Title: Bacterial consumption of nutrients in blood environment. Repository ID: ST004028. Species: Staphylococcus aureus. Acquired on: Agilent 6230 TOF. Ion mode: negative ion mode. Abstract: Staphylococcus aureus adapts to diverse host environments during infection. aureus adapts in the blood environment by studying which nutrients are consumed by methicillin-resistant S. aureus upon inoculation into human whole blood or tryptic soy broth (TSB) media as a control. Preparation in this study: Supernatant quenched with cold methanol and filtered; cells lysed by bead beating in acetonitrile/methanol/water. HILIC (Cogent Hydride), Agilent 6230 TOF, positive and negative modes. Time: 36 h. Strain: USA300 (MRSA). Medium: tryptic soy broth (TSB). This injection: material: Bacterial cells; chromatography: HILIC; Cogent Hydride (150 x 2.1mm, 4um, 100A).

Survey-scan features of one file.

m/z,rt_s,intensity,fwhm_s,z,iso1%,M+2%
375.143,299,5.7e4,4,-,-,-
231.097,299,5.4e4,9,-,-,-
251.027,300,8.4e5,9,1,11,-
466.088,300,6.6e5,6,1,20,-
200.030,300,3.5e5,9,1,8,-
328.044,300,3.0e5,6,1,15,-
346.074,300,6.5e4,11,-,-,-
93.045,300,5.3e4,9,-,-,-
621.195,301,6.8e4,7,-,-,-
553.230,302,4.9e5,8,1,32,7
633.324,302,4.8e5,22,-,-,-
388.172,302,2.0e5,19,-,-,-
425.253,302,2.0e5,7,-,-,-
329.120,302,9.2e4,11,-,-,-
592.124,302,7.8e4,5,-,-,-
463.223,302,7.3e4,4,-,-,-
134.890,302,7.0e4,5,-,-,-
311.048,302,5.4e4,7,-,-,-
299.046,303,2.3e5,7,1,13,36
406.138,303,9.2e4,17,-,-,-
286.086,303,9.1e4,5,-,-,-
453.197,303,8.4e4,7,1,28,-
620.306,303,8.2e4,9,1,43,-
284.088,303,6.9e4,7,-,-,-
420.131,303,5.6e4,8,-,-,-
146.045,304,9.7e5,9,1,6,12
263.069,304,6.6e5,6,1,12,-
576.239,304,1.5e5,9,1,31,-
426.247,304,8.4e4,7,-,-,-
455.235,304,6.0e4,5,-,-,-
495.209,304,5.8e4,12,1,38,-
517.215,305,3.4e5,6,1,27,-
459.229,305,2.8e5,10,1,26,-
360.143,305,2.4e5,4,1,21,-
374.156,305,1.9e5,22,-,-,-
409.092,305,1.5e5,5,-,-,-
545.280,305,1.5e5,7,-,-,-
391.204,305,9.6e4,13,1,24,-
439.199,305,6.0e4,8,-,-,-
316.150,305,5.5e4,11,-,-,-
887.466,305,5.4e4,9,1,58,25
602.283,306,2.9e5,6,1,37,-
756.394,306,2.1e5,4,1,46,16
463.155,306,1.5e5,3,-,-,-
170.022,306,1.3e5,5,-,-,-
556.312,306,1.1e5,8,1,42,-
346.157,306,1.0e5,5,-,-,-
419.205,306,9.9e4,6,1,30,-
643.316,306,9.2e4,6,1,42,31
523.216,306,9.0e4,5,1,37,-
275.087,306,8.8e4,3,-,-,-
393.187,306,6.2e4,9,-,-,-
448.226,306,6.1e4,7,-,-,-
302.134,306,5.9e4,5,-,-,-
409.184,306,5.9e4,4,-,-,-
530.279,306,5.7e4,7,-,-,-
447.200,306,5.6e4,5,-,-,-
423.198,306,5.5e4,5,-,-,-
332.145,307,1.9e5,5,1,18,-
657.329,307,9.6e4,7,1,40,26
342.165,307,6.4e4,4,-,-,-
560.275,308,7.0e5,6,1,30,11
383.229,309,3.7e5,5,1,23,-
865.518,309,9.5e4,6,1,56,16
397.244,309,8.0e4,6,-,-,-
437.273,309,7.0e4,7,1,27,-
134.046,310,5.7e5,4,1,8,-
180.051,310,4.1e5,4,-,-,-
528.282,310,2.3e5,5,1,33,-
159.076,310,1.9e5,5,-,-,-
248.039,310,1.7e5,8,-,-,-
294.131,310,9.0e4,4,-,-,-
966.564,310,5.7e4,5,1,56,-
214.032,313,6.7e4,7,1,8,-
236.014,313,6.7e4,6,1,9,-
304.001,313,5.8e4,6,1,9,-
159.076,318,1.5e5,5,1,9,-
295.051,318,1.2e5,4,-,-,-
363.038,318,7.8e4,5,-,-,-
180.972,320,9.4e5,9,1,4,1
316.947,320,8.7e5,7,1,6,2
320.032,320,7.2e4,5,-,-,-
248.959,321,1.3e6,8,1,5,2
384.934,321,6.4e5,7,1,8,3
452.921,321,3.7e5,7,1,9,4
520.909,321,3.1e5,10,1,11,4
588.896,321,2.2e5,50,1,12,4
184.058,321,1.5e5,5,1,7,-
656.884,321,1.5e5,66,1,13,-
252.045,321,8.2e4,6,1,7,-
388.020,321,7.2e4,5,-,-,-
456.007,321,7.0e4,5,1,13,-
591.983,321,6.4e4,5,1,16,-
659.970,321,6.1e4,5,1,16,-
116.071,321,5.5e4,5,1,8,-
724.871,323,1.1e5,59,1,14,5
792.858,324,8.7e4,55,1,15,5
860.846,325,6.3e4,50,1,18,-
928.833,325,5.3e4,46,1,17,-
549.166,330,1.3e5,12,1,24,8
